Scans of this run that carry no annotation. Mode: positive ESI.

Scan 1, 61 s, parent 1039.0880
DOMINANT, over 40%: m/z 118.0859
INTERMEDIATE, 10 to 40%: m/z 100.0751 101.0596 116.0715 119.0882
MINOR, up to 10%: m/z 101.0759 102.0656 109.9063 114.0628 140.0665 144.0612 175.0454 204.0855 211.1026 226.1497 228.1662 254.0803 265.0717 275.0714 290.0912 329.0356 382.8468 395.2013 555.1027 558.8747 693.8181 731.8861 827.4244 870.4327 870.4973 922.0305 938.6135 943.9716 985.4017 998.7509 1004.0413

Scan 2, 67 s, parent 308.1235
DOMINANT, over 40%: m/z 192.0741
INTERMEDIATE, 10 to 40%: m/z 136.0617 148.0444 150.0649 151.0955 154.0444 154.9982 159.0736 193.0760 194.0953 204.0573 214.9180 225.0541 248.0643
MINOR, up to 10%: m/z 84.9637 121.0125 125.0473 139.0850 152.0549 162.0686 165.0176 185.1365 195.1103 207.0270 211.0276 220.1043 245.0240 245.0552 249.1268 255.1082 265.9854

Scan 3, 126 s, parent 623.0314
DOMINANT, over 40%: m/z 623.0319
INTERMEDIATE, 10 to 40%: m/z 126.0698 136.0633 145.0508 229.0651 326.9621 329.9019 331.9523 341.0909 350.2010 385.8871 393.9736 395.0159 421.1231 448.9792 457.9876 460.8510 477.0020 496.9170 507.1481 539.9993 542.8488 559.0275 561.1663 596.4678 621.3319
MINOR, up to 10%: m/z 152.0549 223.0249 331.2103 416.9601 475.9893 486.8559 519.9917 540.1011 558.0101 563.0940

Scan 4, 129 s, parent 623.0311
DOMINANT, over 40%: m/z 540.0085 623.0343
INTERMEDIATE, 10 to 40%: m/z 170.0840 204.0800 224.9766 247.1353 252.9727 269.1331 290.9622 293.1229 295.1992 301.0859 311.1829 317.9523 332.9818 334.0273 337.2103 366.1330 380.1331 393.9708 395.9894 426.9810 437.0587 455.9904 473.1240 478.9701 479.8369 485.1292 490.1644 490.2128 499.1218 540.1981 554.1528 613.6061 619.8165
MINOR, up to 10%: m/z 529.1066

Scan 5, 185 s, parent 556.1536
DOMINANT, over 40%: m/z 136.0603
INTERMEDIATE, 10 to 40%: m/z 98.0946 112.0508 125.0274 129.1055 137.0645 141.1062 143.0848 165.0534 187.0783 204.0858 210.0903 225.0870 225.1198 242.1109 272.1714 299.1299 311.0357 321.0081 337.0972 449.9233 451.9285 524.6624
MINOR, up to 10%: m/z 231.9717 286.1372 294.0596 299.0406 302.0664 352.1569 358.9867 385.1885 401.9526 439.1434 466.0336 469.2233 521.2256

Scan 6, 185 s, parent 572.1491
DOMINANT, over 40%: m/z 152.0557
INTERMEDIATE, 10 to 40%: m/z 135.0288 152.0181 153.0597 183.1512 190.0866 208.9939 216.0970 305.0555 312.1234 350.6625 372.7011 413.2502 428.9675 479.9590
MINOR, up to 10%: m/z 143.1172 151.0540 154.1333 168.1040 169.1417 172.1044 189.0766 225.0875 230.1043 237.0708 246.1176 273.1135 288.0230 328.1963 366.1445 388.9588 435.2362 451.2272 492.2308 556.2650 556.4389

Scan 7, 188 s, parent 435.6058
DOMINANT, over 40%: m/z 112.0498 136.0618 152.0552 216.0862
INTERMEDIATE, 10 to 40%: m/z 95.0240 105.0697 109.0246 109.9835 113.0532 115.0566 126.0621 153.0616 155.0818 161.0587 183.1162 190.0263 192.0745 211.1028 226.1560 227.1048 233.0832 234.1040 238.1402 239.1137 249.1018 254.1344 259.0478 269.1544 311.1513 327.9370 344.1893 348.0576 392.1606 399.1873 419.7128 428.1649

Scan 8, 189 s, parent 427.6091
DOMINANT, over 40%: m/z 112.0506 136.0604 216.0854
INTERMEDIATE, 10 to 40%: m/z 116.0709 126.0650 152.0556 268.1241 332.0716
MINOR, up to 10%: m/z 101.0560 103.0561 111.1205 117.0997 127.0448 128.0731 138.0593 142.0997 147.1123 189.0833 204.1305 224.0622 225.0870 240.1353 245.0801 249.1206 252.1103 283.1719 284.1361 300.7894 365.2207 365.6920 377.0002 379.2500 384.2020 397.8341 403.3008 414.2206

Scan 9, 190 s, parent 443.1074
DOMINANT, over 40%: m/z 136.0606 152.0548
INTERMEDIATE, 10 to 40%: m/z 127.0858 135.0333 216.0841
MINOR, up to 10%: m/z 99.0418 112.0500 119.0306 126.0634 127.0500 129.1012 137.1017 147.1146 153.0578 166.0851 173.0895 217.0873 224.1007 241.0756 256.1156 271.8171 294.1583 301.1410 314.1389 316.0868 328.1204 332.0709 339.1073 348.0761 352.6679 356.1896 361.0761 371.6730 380.6563 412.1070 441.2242

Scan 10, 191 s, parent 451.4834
DOMINANT, over 40%: m/z 152.0551
INTERMEDIATE, 10 to 40%: m/z 129.0997 136.0600 156.0760 161.0591 212.0571 216.0883 348.0707
MINOR, up to 10%: m/z 112.0506 112.0887 126.0666 127.0869 135.0288 153.0626 159.0712 173.0882 188.1157 195.1076 204.1085 204.1369 207.0871 241.0388 254.0679 258.1624 270.1124 307.1040 307.1597 333.6787 352.2017 366.1483 384.7002 386.2205 396.1979 410.9056 411.2522 428.2884

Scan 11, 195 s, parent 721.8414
DOMINANT, over 40%: m/z 204.0837
INTERMEDIATE, 10 to 40%: m/z 126.0546 136.0642 138.0520 144.0686 150.0491 152.0550 182.0204 186.0749 187.0784 204.1180 211.1260 217.1182 301.1345 330.1405 358.1286 366.1361 366.2436 367.1376 368.1407 386.1882 430.2033 436.1908 489.2365 516.4713 518.2755 520.2868 543.2429 543.6554 571.7410 597.0704 607.6136 615.3116 680.3391 718.3375 720.3116

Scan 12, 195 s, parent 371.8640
DOMINANT, over 40%: m/z 110.0710 143.0857 155.0775 171.0756 175.1180 184.1130 189.1059 223.0286 251.1106 255.1433 270.1466 290.1272 308.1337 309.1344 329.1871
INTERMEDIATE, 10 to 40%: m/z 98.9866 102.0537 111.0745 112.0887 126.0542 127.0875 130.0968 136.0718 156.0838 167.0798 173.1781 178.0975 223.1141 230.1618 256.0842 262.1319 298.1043 320.6843 322.1313 325.1532 344.6766

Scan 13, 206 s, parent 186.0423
DOMINANT, over 40%: m/z 107.0490 121.0645
INTERMEDIATE, 10 to 40%: m/z 91.0553 100.9882 103.0556 108.0555 113.9612 122.0646 129.0108 132.9941 151.0105 152.0072 161.0254 162.0410 163.9750 167.0799 169.0160 179.0370 182.0715 184.0915
MINOR, up to 10%: m/z 100.9622 121.0223 123.0086 125.9873 128.8956 133.9983 148.0011 149.0234 159.0112 160.0104 163.0320 163.1107 165.9856 177.0197 178.0304 181.0160

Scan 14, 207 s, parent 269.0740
DOMINANT, over 40%: m/z 107.0500 121.0626 186.0409 205.0154 223.0283 241.0381
INTERMEDIATE, 10 to 40%: m/z 91.0591 101.0641 103.0522 105.0678 107.0865 108.0520 109.1001 113.9612 118.0008 123.0880 129.0988 141.0638 149.0612 151.0102 159.0162 169.0152 172.0837 179.0400 181.0482 187.0513 195.0460 197.0413 199.0258 206.0144 211.0346 211.1435 215.0523 225.0558 226.0546 229.0501

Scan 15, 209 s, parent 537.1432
DOMINANT, over 40%: m/z 205.0157 223.0264 241.0367 371.0783
INTERMEDIATE, 10 to 40%: m/z 259.0481 372.0789
MINOR, up to 10%: m/z 206.0187 224.0291 242.0388 355.1048 389.0879 391.1267

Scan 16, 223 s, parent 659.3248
DOMINANT, over 40%: m/z 231.0945 401.2373
INTERMEDIATE, 10 to 40%: m/z 126.0527 130.1058 138.0519 155.0974 180.0998 183.1135 204.0875 264.8423 270.1566 288.1547 291.1421 298.1338 299.1388 316.1457 318.1657 344.1850 345.1933 353.2122 364.8410 365.2124 381.2255 383.2278 402.2458 411.2238 412.2179 413.2141 429.1817 429.2286 467.2465 480.2945 513.2775 517.2891 596.3254 659.3267

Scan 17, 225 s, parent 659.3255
DOMINANT, over 40%: m/z 231.0947
INTERMEDIATE, 10 to 40%: m/z 144.0590 183.1476 203.0616 204.0835 227.1713 232.1004 280.1659 298.1390 316.1446 317.1506 344.1802 383.2224 401.2376 411.2242 429.2320 659.3214
MINOR, up to 10%: m/z 96.0480 129.0987 145.0596 211.1375 213.1281 217.1212 229.1572 231.1307 270.1647 288.1606 299.1231 315.2006 345.1958 410.1122 410.8130 412.2365 458.7879 583.2729 595.2888

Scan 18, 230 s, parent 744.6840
DOMINANT, over 40%: m/z 204.0841
INTERMEDIATE, 10 to 40%: m/z 126.0585 134.0442 138.0516 147.1075 152.0524 168.0658 173.0863 186.0751 205.0852 213.0946 219.1439 222.0936 231.1004 284.0557 311.1338 329.1837 342.1601 354.1293 362.1007 363.2402 366.0303 366.1377 368.1603 418.1259 441.9848 487.2419 498.2561 516.1005 569.2336 603.2842 687.1429 688.0656 693.7297 739.8678 741.8590

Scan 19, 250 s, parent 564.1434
DOMINANT, over 40%: m/z 268.0476 389.0801 407.0893
INTERMEDIATE, 10 to 40%: m/z 129.1054 152.0573 182.0577 188.0466 206.0442 214.0178 215.1395 220.0452 230.1464 231.0278 232.0260 232.0593 235.2377 242.1788 250.0370 252.0407 265.2434 269.0515 283.1416 333.2065 334.0889 361.2839 363.0980 364.1120 376.1821 381.1157 387.1024 387.7010 389.1468 390.0737 391.1061 408.0920 425.0975

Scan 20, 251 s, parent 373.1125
DOMINANT, over 40%: m/z 198.0504
INTERMEDIATE, 10 to 40%: m/z 116.0694 130.0627 199.0500 310.2331
MINOR, up to 10%: m/z 110.0695 112.0697 113.0567 131.0666 132.0761 132.0996 142.9325 154.9314 155.0650 175.0218 175.1191 185.0661 192.0650 196.0916 198.0893 199.0871 213.9747 214.0092 215.0228 220.0600 234.0623 249.1079 254.0139 268.0449 275.0833 280.0593 288.1747 310.0651 320.1466 335.2054 345.9764

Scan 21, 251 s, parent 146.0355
DOMINANT, over 40%: m/z 117.0575 130.0640
INTERMEDIATE, 10 to 40%: m/z 103.9546 128.9814
MINOR, up to 10%: m/z 89.0370 97.9713 103.0562 105.0698 115.9775 128.0463 131.0689 131.9583 132.0312 132.0764 139.0546 141.0236

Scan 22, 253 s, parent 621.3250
DOMINANT, over 40%: m/z 263.1017 320.1242 405.2133 407.0894 518.3029 540.0193
INTERMEDIATE, 10 to 40%: m/z 120.0783 138.0509 186.0169 189.1224 201.1122 207.1560 215.1311 216.1440 243.1299 286.1410 287.1350 289.2020 312.1133 334.1695 352.9411 354.2195 369.1867 388.1907 389.0772 395.9653 406.2106 408.0903 409.0545 454.9005 455.2610 455.4731 455.9824 478.0234 487.0364 558.0191

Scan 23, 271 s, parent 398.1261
DOMINANT, over 40%: m/z 189.0199 207.0311 225.0407
INTERMEDIATE, 10 to 40%: m/z 130.0672 133.0678 170.0425 190.0245 226.0426 248.0573 250.0914 267.0597
MINOR, up to 10%: m/z 105.0680 111.0514 120.0762 123.1143 129.0984 140.0643 150.9831 151.0857 151.1077 161.1286 181.0346 197.0756 208.0350 228.0372 229.0831 233.0793 245.9678 247.0322 265.1011 268.1114 269.1070 302.1631 343.1132 372.9351 382.7149

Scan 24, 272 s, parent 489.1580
DOMINANT, over 40%: m/z 189.0203 207.0298
INTERMEDIATE, 10 to 40%: m/z 190.0228 208.0331 225.0413 243.0583 339.0882 340.0948
MINOR, up to 10%: m/z 102.0556 107.0863 118.0827 119.0871 129.1009 169.0589 188.0338 191.0251 195.0575 206.9155 213.0221 229.0470 259.0862 271.1261 275.0617 276.1640 278.8596 281.0683 323.1139 324.1071 325.1099 341.1219 362.1158 364.2260 396.8038 427.0837 434.2496 465.0255

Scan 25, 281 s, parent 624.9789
DOMINANT, over 40%: m/z 622.0291
INTERMEDIATE, 10 to 40%: m/z 113.0695 142.9351 145.0582 150.1123 225.1217 242.0678 245.0804 269.1725 290.9286 314.8868 319.0098 377.0160 387.1382 392.7281 413.3031 413.9904 416.1815 418.9886 428.0008 452.2670 457.9753 459.9897 524.2849 528.0161 536.9004 538.9057 539.9931 541.0104 557.9973 581.2587 607.9578 608.1775 608.9661 609.9612 623.0339

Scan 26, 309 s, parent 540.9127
DOMINANT, over 40%: m/z 352.9460 354.9442 379.0315 381.0290
INTERMEDIATE, 10 to 40%: m/z 152.9989 202.9533 210.0644 274.0219 353.9482 355.9487 380.0323 382.0353 538.9135 540.9128
MINOR, up to 10%: m/z 128.0822 186.9561 200.9533 209.0586 276.0304 302.1219 304.1259 362.0216 376.8191 378.0375 381.0794 383.0633 398.0367 412.2835 442.9233 444.9911 446.9180 457.9384 458.9383 459.9426 460.0025 539.0235

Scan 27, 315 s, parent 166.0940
DOMINANT, over 40%: m/z 124.0867
INTERMEDIATE, 10 to 40%: m/z 89.9358 91.0553 97.9903 103.0591 107.0617 107.0820 109.0620 110.8504 119.0850 120.0850 121.0607 122.0952 123.0415 123.9583 125.0919 137.1041 138.1255 148.0905
MINOR, up to 10%: m/z 126.1345

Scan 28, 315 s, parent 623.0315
DOMINANT, over 40%: m/z 540.0009 623.0338
INTERMEDIATE, 10 to 40%: m/z 129.1010 136.0587 147.1196 154.0494 159.1088 187.1083 224.0831 246.1333 264.2636 270.2105 282.2745 290.9115 292.0145 298.9134 310.2007 325.1603 337.1046 340.1702 350.0636 353.9462 411.0669 427.0100 437.1991 447.3171 455.0273 466.9224 515.2430 517.8002 521.8386 555.0331 556.8471 562.3633 590.2457 618.8917

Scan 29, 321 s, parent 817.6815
DOMINANT, over 40%: m/z 184.0708
INTERMEDIATE, 10 to 40%: m/z 98.9866 104.1103 147.1052 177.0529 185.0757 251.1519 521.2578 537.1028 607.2709 630.8231 632.6218 674.6580 703.3664 742.5855 743.1815
MINOR, up to 10%: m/z 118.9658 136.0750 156.0794 186.0711 215.1427 275.0917 278.2528 368.0721 476.9938 554.1440 583.5615 628.7577 633.0469 645.7997 683.2617 715.3638 764.3958 768.5344 778.9467 814.6838

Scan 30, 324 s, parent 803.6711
DOMINANT, over 40%: m/z 184.0722
INTERMEDIATE, 10 to 40%: m/z 130.0855 185.0728 211.1378 263.1372 303.2254 437.1840 462.7569 470.8789
MINOR, up to 10%: m/z 175.1510 186.1444 187.0541 243.0990 293.0893 298.0723 337.2765 361.2695 369.9473 421.9972 423.1659 438.1988 478.6670 485.2832 514.2017 518.2623 522.1071 523.1932 529.0388 555.9240 592.0637 604.2474 606.5561 607.0752 640.6071 651.2016 774.8356

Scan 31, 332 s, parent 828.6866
DOMINANT, over 40%: m/z 184.0713
INTERMEDIATE, 10 to 40%: m/z 104.1102 184.1182 185.0753 204.0829 264.2570 306.8566 349.2271 450.1510 641.5776 645.8294 689.6348 770.5851 828.6895
MINOR, up to 10%: m/z 282.1058 318.2112 320.1752 349.0859 352.2501 367.2256 421.1721 433.9763 439.1933 482.0168 520.0461 544.7263 551.1339 584.6996 630.5955 648.7578 669.8947 712.8770 727.2583 744.9757 782.5119 826.6478

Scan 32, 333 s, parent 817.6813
DOMINANT, over 40%: m/z 184.0728
INTERMEDIATE, 10 to 40%: m/z 185.0763 197.0784
MINOR, up to 10%: m/z 119.0806 129.1032 139.0545 143.1133 157.1315 186.0746 204.0885 217.0858 233.1114 261.1028 311.2530 337.2394 355.9422 396.1664 428.4323 432.2675 438.2189 438.8766 485.2561 492.0058 514.1694 526.9185 530.5204 559.3029 633.5964 644.8900 659.2250 662.4189 704.6208 729.9948 762.6206 773.0150 817.6808

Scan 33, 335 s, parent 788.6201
DOMINANT, over 40%: m/z 184.0707
INTERMEDIATE, 10 to 40%: m/z 185.0739 186.0818 249.1332 305.2916 340.2874 341.3085 356.2687 419.2080 420.1976 436.3152 496.9437 531.1069 601.0453 603.2551 605.5488 606.5608 607.1283 639.8669 667.9924 669.4370 674.8588 755.6102
MINOR, up to 10%: m/z 104.0493 171.1227 201.1232 204.1795 217.0625 314.8724 377.2589 437.1959 455.1078 477.1193 648.6313 686.0492 728.3686

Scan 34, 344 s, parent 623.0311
DOMINANT, over 40%: m/z 200.1041 282.2773 337.1020 540.0004 623.0280
INTERMEDIATE, 10 to 40%: m/z 120.0828 123.0394 129.1395 175.1115 265.2633 271.1396 284.1163 325.2716 326.1039 339.2800 365.1261 365.8368 367.1345 390.1990 415.9707 426.2507 430.1586 434.9505 450.2021 457.9881 487.9668 492.0108 500.9271 503.9170 522.9885 531.2815 547.0585 561.1292 566.2407 618.4224 621.0948

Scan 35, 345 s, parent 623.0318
DOMINANT, over 40%: m/z 145.0533 185.1178 242.2781 244.2563 263.0629 264.2624 265.2697 270.0081 270.9627 279.1820 282.2729 283.0149 283.2791 293.2082 327.1098 333.3267 333.9440 337.2160 339.3018 368.9841 392.8816 428.1899 433.1074 434.9006 437.1939 441.3042 444.3412 445.7713 490.9045 523.2793 527.2385 540.0084 541.0009 602.3378 608.0695 623.0340

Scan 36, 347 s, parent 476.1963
DOMINANT, over 40%: m/z 319.1941 337.2047
INTERMEDIATE, 10 to 40%: m/z 95.0841 109.1014 133.0632 135.0796 168.1091 195.9584 201.0922 213.9687 231.9777 247.1634 263.2433 293.1739 320.1962 335.1680 336.1658 337.1628 337.2695 338.2066 339.2906 355.2188 356.2146 377.1893 456.2960
MINOR, up to 10%: m/z 112.0739 148.0686 178.9996 213.9894 253.1040 255.0733 321.2040 349.1494 367.2027 433.2146 460.3475

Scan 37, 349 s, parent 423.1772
DOMINANT, over 40%: m/z 142.9375
INTERMEDIATE, 10 to 40%: m/z 136.0633 144.9404 153.1723 234.1629 289.1578 312.1622 313.1992 318.1687 325.2154 337.1959 339.2066 360.2195 389.2020
MINOR, up to 10%: m/z 103.0582 145.0724 148.0784 164.0436 184.0671 191.0747 215.1192 219.1676 241.1068 247.0698 256.2113 264.1635 275.1839 280.8718 295.1960 320.2251 323.1059 327.1564 333.2323 342.1971 353.0940 356.1525

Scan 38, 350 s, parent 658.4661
DOMINANT, over 40%: m/z 244.2618
INTERMEDIATE, 10 to 40%: m/z 140.0669 150.1394 161.1339 164.9234 227.0959 228.1366 230.0593 230.1468 242.2762 243.1237 264.2466 265.2666 281.2453 303.2264 311.2219 315.1786 332.0216 340.0898 341.2603 354.9458 355.2192 358.0461 358.2267 359.2094 376.7575 387.0796 390.1913 392.2241 414.0916 423.1822 471.7290 488.2129 507.1084 508.5375 574.8353

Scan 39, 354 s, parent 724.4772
DOMINANT, over 40%: m/z 437.1945
INTERMEDIATE, 10 to 40%: m/z 166.9130 184.0713 258.1946 281.1754 346.1990 354.1448 400.2690 438.1977 439.1958 447.0695 491.2044 624.3890
MINOR, up to 10%: m/z 101.0681 244.2596 281.1320 291.2306 329.2347 337.1001 353.2177 370.9574 396.7529 405.2279 416.1817 416.7903 431.8179 435.1746 495.1556 516.7745 535.1100 544.8988 571.3185 573.0256 595.0714 710.5074 710.5446

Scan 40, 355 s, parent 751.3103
DOMINANT, over 40%: m/z 437.1942
INTERMEDIATE, 10 to 40%: m/z 110.0734 164.9183 184.0711 245.2642 306.1575 335.3007 337.1000 338.8336 394.1596 410.3623 438.1969 439.1398 440.6992 453.1830 467.1979 473.1810 511.4826 565.3945 633.1472 664.3299 749.3728
MINOR, up to 10%: m/z 204.0804 229.1527 321.1760 333.9697 334.2956 337.2546 358.7650 365.1263 433.0663 445.1884 538.9014 569.1491 600.9779 638.2847

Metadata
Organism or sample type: Homo sapiens
Acquired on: maXis
Treatment: culture in medium at set pH
Clinical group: cystic fibrosis
Material: cystic fibrosis sputum
Dose: pH 6.5
Title: WinCF pH Experiment Dec 2015
MassIVE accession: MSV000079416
